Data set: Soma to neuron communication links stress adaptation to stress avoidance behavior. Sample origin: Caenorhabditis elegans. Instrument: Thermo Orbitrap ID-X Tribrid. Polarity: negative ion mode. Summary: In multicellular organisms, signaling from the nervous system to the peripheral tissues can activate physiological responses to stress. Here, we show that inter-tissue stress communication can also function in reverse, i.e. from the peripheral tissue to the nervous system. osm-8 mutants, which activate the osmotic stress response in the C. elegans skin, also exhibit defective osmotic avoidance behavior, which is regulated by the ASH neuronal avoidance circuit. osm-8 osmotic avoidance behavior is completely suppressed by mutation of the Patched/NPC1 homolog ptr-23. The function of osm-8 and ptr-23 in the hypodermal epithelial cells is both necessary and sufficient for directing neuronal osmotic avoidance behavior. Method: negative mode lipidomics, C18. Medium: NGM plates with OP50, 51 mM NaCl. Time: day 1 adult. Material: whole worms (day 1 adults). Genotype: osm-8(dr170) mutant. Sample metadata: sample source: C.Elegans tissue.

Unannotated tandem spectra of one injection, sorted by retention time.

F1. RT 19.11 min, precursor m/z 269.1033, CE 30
m/z 59.0142, 66.5; 63.0609, 62.0; 83.0512, 63.3; 143.0705, 100.0; 225.7879, 65.0; 242.8207, 62.0.

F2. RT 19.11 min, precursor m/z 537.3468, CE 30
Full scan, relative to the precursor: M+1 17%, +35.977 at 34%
m/z 59.0139, 100.0; 61.9886, 57.3; 199.8005, 32.2; 260.8740, 31.3; 388.0408, 36.3; 393.7385, 36.2; 477.3242, 39.0.

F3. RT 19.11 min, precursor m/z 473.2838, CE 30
m/z 59.0138, 45.1; 98.0773, 12.8; 405.2401, 11.2; 473.2783, 100.0.

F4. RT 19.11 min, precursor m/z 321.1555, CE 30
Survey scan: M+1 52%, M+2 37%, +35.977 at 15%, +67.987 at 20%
m/z 59.0140, 100.0; 61.9884, 54.8; 117.0025, 32.9.

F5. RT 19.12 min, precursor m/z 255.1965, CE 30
m/z 173.0455, 16.9; 255.1994, 100.0.

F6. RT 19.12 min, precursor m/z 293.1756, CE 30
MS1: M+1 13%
m/z 160.0810, 26.0; 161.2001, 22.7; 193.1603, 100.0; 249.1878, 25.6; 293.1776, 88.8.

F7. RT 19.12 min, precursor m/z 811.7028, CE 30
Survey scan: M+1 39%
m/z 203.0446, 89.5; 226.9610, 100.0; 458.9039, 95.3; 515.6770, 98.3.

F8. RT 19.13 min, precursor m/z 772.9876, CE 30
m/z 152.9961, 20.8; 224.9637, 12.7; 234.9445, 14.3; 303.2334, 100.0; 304.2378, 21.0; 305.2504, 69.0; 712.6728, 15.1.

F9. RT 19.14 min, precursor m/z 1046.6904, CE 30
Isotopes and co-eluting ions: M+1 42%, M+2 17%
m/z 140.8538, 32.4; 283.2651, 100.0; 518.0872, 26.9; 819.4573, 33.2.

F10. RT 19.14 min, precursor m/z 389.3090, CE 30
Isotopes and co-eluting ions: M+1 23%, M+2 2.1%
m/z 59.0138, 100.0; 369.2853, 3.0.

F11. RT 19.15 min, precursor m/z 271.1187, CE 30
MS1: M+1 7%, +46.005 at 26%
m/z 198.9147, 37.4; 229.9288, 37.3; 271.1204, 100.0.

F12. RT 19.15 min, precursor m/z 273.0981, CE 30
m/z 59.0139, 100.0; 87.0089, 35.1; 108.1129, 30.1; 213.0779, 74.0; 240.8688, 25.3; 273.1001, 59.6.

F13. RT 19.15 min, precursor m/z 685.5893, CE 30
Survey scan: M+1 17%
m/z 94.4923, 96.7; 144.7781, 97.6; 158.9749, 99.5; 572.1437, 100.0.

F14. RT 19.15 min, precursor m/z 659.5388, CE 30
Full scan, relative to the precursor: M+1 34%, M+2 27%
m/z 77.1117, 86.1; 80.3589, 87.7; 100.6536, 100.0; 117.5060, 83.3; 137.6297, 94.0; 184.6842, 86.8; 308.1808, 94.6; 535.4583, 95.9.

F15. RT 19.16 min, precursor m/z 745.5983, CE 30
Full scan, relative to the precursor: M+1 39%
m/z 80.8747, 15.3; 121.0292, 100.0; 398.6033, 16.0.

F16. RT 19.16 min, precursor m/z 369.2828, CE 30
m/z 59.0139, 53.0; 92.0470, 20.5; 99.0087, 24.4; 156.9667, 20.9; 197.2122, 16.4; 202.1951, 18.1; 213.0659, 18.7; 369.2828, 100.0.

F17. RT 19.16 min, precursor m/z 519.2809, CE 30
m/z 56.4773, 81.0; 59.0139, 100.0; 84.3641, 72.5; 113.0622, 85.3; 135.5587, 67.9; 290.4429, 85.8; 516.5266, 76.8.

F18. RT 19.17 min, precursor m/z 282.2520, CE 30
m/z 54.8167, 7.1; 150.9590, 6.6; 201.0251, 12.4; 282.2520, 100.0.

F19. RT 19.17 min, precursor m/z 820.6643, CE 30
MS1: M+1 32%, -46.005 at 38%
m/z 141.0171, 100.0; 154.8217, 18.9; 158.0678, 20.3; 162.9763, 18.7; 577.2709, 26.1.

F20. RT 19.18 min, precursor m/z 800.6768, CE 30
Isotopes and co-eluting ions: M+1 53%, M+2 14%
m/z 111.7533, 13.8; 121.0294, 100.0; 272.8393, 15.6; 678.6465, 87.9.

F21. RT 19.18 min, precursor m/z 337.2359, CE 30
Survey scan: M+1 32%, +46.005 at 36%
m/z 59.0141, 20.4; 61.9885, 17.3; 81.9359, 14.1; 92.9188, 13.2; 170.8519, 15.3; 255.2330, 100.0; 301.7312, 16.8.

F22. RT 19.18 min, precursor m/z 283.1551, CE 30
m/z 201.0257, 100.0.

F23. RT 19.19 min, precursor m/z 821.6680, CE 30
m/z 121.0947, 61.7; 141.0175, 100.0; 190.1191, 62.6; 410.2625, 59.1.

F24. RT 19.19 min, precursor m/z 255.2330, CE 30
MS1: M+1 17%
m/z 173.0461, 1.1; 255.2328, 100.0.

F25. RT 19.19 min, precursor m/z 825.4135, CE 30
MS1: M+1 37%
m/z 100.8243, 79.4; 112.9862, 100.0; 129.0097, 84.1.

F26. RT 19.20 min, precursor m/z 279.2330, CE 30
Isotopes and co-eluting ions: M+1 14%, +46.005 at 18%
m/z 55.4020, 8.2; 69.0316, 8.1; 144.3137, 9.4; 249.9639, 8.6; 279.2337, 100.0.

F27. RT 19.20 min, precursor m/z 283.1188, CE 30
m/z 282.2530, 1.1; 283.1987, 1.0; 283.2643, 100.0.

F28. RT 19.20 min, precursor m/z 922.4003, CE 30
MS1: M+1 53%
m/z 104.8353, 98.3; 146.7840, 100.0.

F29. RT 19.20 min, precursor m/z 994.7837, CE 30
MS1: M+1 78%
m/z 267.2348, 56.7; 279.2339, 59.0; 281.2468, 100.0; 994.7917, 96.3.

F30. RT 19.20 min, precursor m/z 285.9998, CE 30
m/z 59.0138, 100.0; 152.9740, 13.5.
